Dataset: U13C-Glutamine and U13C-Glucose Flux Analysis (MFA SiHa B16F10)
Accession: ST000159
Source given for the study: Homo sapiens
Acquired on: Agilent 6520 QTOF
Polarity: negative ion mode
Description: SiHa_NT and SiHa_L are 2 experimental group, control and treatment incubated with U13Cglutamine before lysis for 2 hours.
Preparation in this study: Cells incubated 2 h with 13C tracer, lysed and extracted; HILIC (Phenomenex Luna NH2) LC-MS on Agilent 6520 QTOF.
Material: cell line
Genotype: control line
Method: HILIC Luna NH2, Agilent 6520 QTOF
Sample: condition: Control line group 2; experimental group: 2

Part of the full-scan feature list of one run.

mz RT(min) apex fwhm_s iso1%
551.816 26.38 1.7e3 130 -
1033.990 26.38 1.3e3 7 -
283.263 26.38 1.2e3 15 -
308.078 26.38 1.1e3 29 -
605.996 26.38 1.0e3 7 -
839.744 26.38 9.5e2 86 -
778.772 26.38 8.5e2 32 -
942.713 26.38 8.4e2 32 -
233.041 26.40 1.6e3 9 -
345.013 26.40 8.5e2 52 -
350.861 26.41 2.0e3 37 -
254.954 26.41 1.3e3 7 -
708.775 26.41 1.1e3 161 -
265.006 26.41 8.8e2 11 -
175.955 26.43 1.2e3 10 -
598.822 26.43 1.1e3 25 -
537.807 26.45 1.9e3 309 -
597.815 26.45 1.3e3 16 -
340.895 26.46 1.2e3 25 -
332.887 26.46 9.9e2 7 -
428.840 26.46 9.4e2 23 -
400.859 26.48 1.6e3 9 -
317.891 26.48 1.5e3 51 -
459.830 26.48 1.3e3 31 -
381.904 26.48 1.1e3 40 -
561.816 26.48 1.0e3 26 -
604.813 26.48 9.4e2 61 -
176.927 26.50 2.4e3 30 -
210.920 26.50 1.8e3 14 -
270.880 26.50 1.4e3 17 -
690.764 26.50 1.0e3 25 -
648.808 26.50 9.7e2 129 -
307.081 26.50 8.5e2 6 -
176.895 26.51 2.4e3 28 -
362.897 26.51 9.3e2 18 -
307.076 26.51 8.6e2 24 -
596.815 26.53 2.9e3 25 -
319.888 26.53 1.4e3 287 -
168.963 26.53 1.3e3 91 -
381.906 26.53 1.0e3 35 -
